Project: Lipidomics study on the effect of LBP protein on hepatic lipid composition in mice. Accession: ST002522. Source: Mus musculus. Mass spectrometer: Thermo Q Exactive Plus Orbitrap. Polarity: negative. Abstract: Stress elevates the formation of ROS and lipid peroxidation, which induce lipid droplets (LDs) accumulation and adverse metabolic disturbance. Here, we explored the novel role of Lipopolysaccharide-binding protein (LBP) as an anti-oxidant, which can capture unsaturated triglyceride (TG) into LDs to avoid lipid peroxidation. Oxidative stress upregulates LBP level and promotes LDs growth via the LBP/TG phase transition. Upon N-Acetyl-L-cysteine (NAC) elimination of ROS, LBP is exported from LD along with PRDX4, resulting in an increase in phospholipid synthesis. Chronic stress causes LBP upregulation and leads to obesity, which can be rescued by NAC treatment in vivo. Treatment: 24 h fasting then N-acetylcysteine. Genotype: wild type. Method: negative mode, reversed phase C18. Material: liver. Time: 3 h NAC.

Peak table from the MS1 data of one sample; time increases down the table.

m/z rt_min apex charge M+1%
976.695 11.39 1.8e5 1 57
772.631 11.39 1.3e5 - -
940.629 11.39 5.4e4 - -
849.671 11.41 6.5e5 1 50
733.544 11.41 3.2e5 1 51
816.614 11.41 3.0e5 - -
1008.721 11.41 2.2e5 1 53
916.657 11.41 1.9e5 - -
917.660 11.41 1.8e5 1 41
797.590 11.41 1.8e5 1 29
669.513 11.41 1.5e5 1 53
953.621 11.41 1.4e5 1 52
757.624 11.41 1.1e5 - -
1263.832 11.43 6.1e5 1 67
885.635 11.43 6.0e5 1 56
884.640 11.43 4.1e5 - -
1279.825 11.43 2.1e5 1 70
866.628 11.43 1.8e5 1 56
766.576 11.43 1.1e5 - -
204.411 11.43 6.4e4 - -
481.426 11.46 3.9e5 1 33
938.552 11.46 2.7e5 1 53
740.562 11.46 2.7e5 1 46
200.644 11.46 1.6e5 - -
200.895 11.46 8.8e4 - -
1006.540 11.46 7.9e4 - -
773.581 11.46 7.4e4 - -
846.564 11.48 6.9e5 1 50
958.628 11.48 3.8e5 1 50
808.586 11.48 3.0e5 1 59
914.552 11.48 1.8e5 1 62
222.660 11.48 1.3e5 - -
982.541 11.48 6.1e4 1 67
1026.617 11.48 5.9e4 - -
282.252 11.48 5.7e4 - -
215.020 11.48 5.6e4 - -
1219.805 11.48 5.5e4 - -
629.548 11.50 7.5e5 1 39
680.544 11.50 7.4e5 1 47
726.536 11.50 7.4e5 1 55
614.529 11.50 7.0e5 1 38
830.638 11.50 5.8e5 1 53
641.548 11.50 4.8e5 1 39
609.558 11.50 4.1e5 - -
692.545 11.50 3.9e5 1 49
738.537 11.50 3.6e5 1 61
860.600 11.50 2.5e5 1 55
869.679 11.50 1.9e5 1 84
651.569 11.50 1.5e5 - -
566.552 11.50 7.9e4 - -
928.588 11.50 6.4e4 - -
677.545 11.50 6.2e4 - -
599.529 11.50 5.1e4 - -
873.675 11.53 1.3e5 1 64
1002.712 11.53 5.5e4 - -
344.135 11.55 6.5e4 - -
1048.739 11.55 6.4e4 - -
911.652 11.57 2.3e5 1 52
872.638 11.57 1.4e5 - -
888.678 11.57 1.1e5 1 67
774.582 11.57 6.1e4 - -
757.544 11.60 5.9e5 1 44
818.629 11.60 4.3e5 1 65
1161.735 11.60 3.1e5 1 67
1199.793 11.60 2.1e5 1 77
847.662 11.60 1.6e5 1 45
703.509 11.60 1.6e5 1 52
756.545 11.60 1.5e5 - -
894.661 11.60 1.4e5 1 42
1178.779 11.60 1.3e5 - -
248.961 11.60 1.2e5 - -
316.948 11.60 8.9e4 - -
1103.732 11.60 6.6e4 1 65
1183.718 11.60 6.2e4 1 77
1216.779 11.60 6.1e4 - -
730.527 11.60 5.5e4 - -
384.935 11.60 5.4e4 - -
802.641 11.62 3.6e5 1 45
656.584 11.62 2.5e5 1 42
733.543 11.62 2.1e5 - -
862.663 11.62 1.8e5 1 56
682.600 11.62 9.0e4 1 59
646.555 11.62 9.0e4 - -
673.574 11.62 7.1e4 - -
724.571 11.62 5.5e4 - -
908.651 11.65 8.5e5 1 51
868.645 11.65 4.2e5 1 49
856.654 11.65 2.8e5 - -
1210.736 11.65 2.8e5 - -
872.580 11.65 1.8e5 1 46
695.527 11.65 1.4e5 1 54
1152.763 11.65 1.2e5 - -
1277.719 11.65 1.0e5 1 63
960.670 11.65 8.8e4 1 76
214.997 11.65 5.8e4 - -
940.565 11.65 5.6e4 - -
820.587 11.67 7.7e5 1 53
781.595 11.67 5.7e5 1 31
650.575 11.67 2.6e5 - -
762.603 11.67 1.5e5 1 45
732.552 11.67 1.4e5 - -
848.582 11.67 1.2e5 - -
888.574 11.67 8.5e4 - -
706.466 11.67 7.3e4 - -
638.573 11.67 5.9e4 - -
239.129 11.67 5.2e4 - -
692.545 11.69 9.1e5 1 45
759.560 11.69 3.5e5 1 48
663.569 11.69 2.6e5 - -
578.552 11.69 1.1e5 - -
838.519 11.72 3.1e5 1 47
758.571 11.72 3.0e5 - -
906.506 11.72 1.5e5 - -
934.656 11.72 1.1e5 1 58
721.543 11.72 8.3e4 - -
1213.766 11.74 4.5e5 1 73
602.530 11.74 2.9e5 1 46
840.657 11.74 2.5e5 1 52
854.672 11.74 2.3e5 - -
629.548 11.74 1.9e5 - -
680.545 11.74 1.6e5 - -
654.568 11.74 1.1e5 1 58
832.507 11.74 5.8e4 - -
872.684 11.76 5.3e5 1 54
708.615 11.76 3.3e5 1 51
796.587 11.76 2.8e5 - -
822.599 11.76 2.1e5 1 51
862.655 11.76 1.7e5 - -
776.603 11.76 1.2e5 1 42
864.653 11.76 5.7e4 - -
864.535 11.79 5.2e5 1 52
920.650 11.79 3.1e5 1 58
666.561 11.79 2.8e5 - -
693.579 11.79 2.2e5 1 51
932.522 11.79 1.9e5 1 56
786.523 11.79 1.7e5 1 55
828.486 11.79 1.3e5 1 62
813.538 11.79 1.3e5 - -
549.526 11.79 1.1e5 - -
859.526 11.79 7.2e4 - -
773.580 11.79 6.6e4 - -
363.876 11.79 6.0e4 - -
215.022 11.79 5.4e4 - -
846.564 11.81 6.7e5 1 49
814.642 11.81 2.6e5 1 48
667.564 11.81 2.3e5 1 56
688.565 11.81 2.3e5 - -
914.552 11.81 1.6e5 1 55
766.581 11.81 1.4e5 1 41
712.566 11.81 1.1e5 - -
916.496 11.81 7.6e4 - -
808.586 11.81 7.2e4 - -
926.509 11.81 7.0e4 - -
854.505 11.81 7.0e4 - -
1000.511 11.81 7.0e4 - -
650.574 11.83 6.5e5 1 45
846.669 11.83 4.3e5 - -
698.593 11.83 3.2e5 1 47
844.643 11.83 2.7e5 - -
640.544 11.83 2.5e5 - -
819.661 11.83 1.6e5 1 50
718.561 11.83 1.4e5 - -
1079.732 11.83 1.4e5 1 96
970.719 11.86 1.6e5 - -
866.672 11.86 1.2e5 - -
993.651 11.88 5.0e5 1 57
1541.236 11.88 2.3e5 1 85
705.562 11.88 2.3e5 - -
206.972 11.88 1.6e5 - -
706.600 11.88 1.2e5 - -
209.081 11.88 6.2e4 - -
668.430 11.88 5.6e4 - -
847.646 11.90 6.5e5 1 51
214.670 11.90 6.3e5 - -
214.425 11.90 5.3e5 - -
858.581 11.90 3.7e5 - -
680.585 11.90 3.2e5 1 47
656.516 11.90 3.2e5 - -
1738.340 11.90 2.8e5 1 94
214.676 11.90 2.7e5 - -
874.667 11.90 2.7e5 1 46
987.633 11.90 2.0e5 - -
858.757 11.90 1.9e5 - -
942.643 11.90 1.6e5 - -
941.640 11.90 1.5e5 - -
858.804 11.90 1.4e5 - -
301.227 11.90 9.6e4 - -
1002.599 11.90 9.4e4 - -
971.656 11.90 8.7e4 1 82
1005.610 11.90 8.1e4 - -
287.223 11.90 6.6e4 - -
840.657 11.92 2.0e5 - -
944.703 11.92 1.7e5 - -
209.118 11.92 6.9e4 - -
702.604 11.92 6.3e4 - -
999.712 11.92 6.0e4 2 115
1644.336 11.95 6.5e5 1 99
726.626 11.95 4.0e5 1 45
872.620 11.95 1.9e5 1 55
1712.323 11.95 1.5e5 1 82
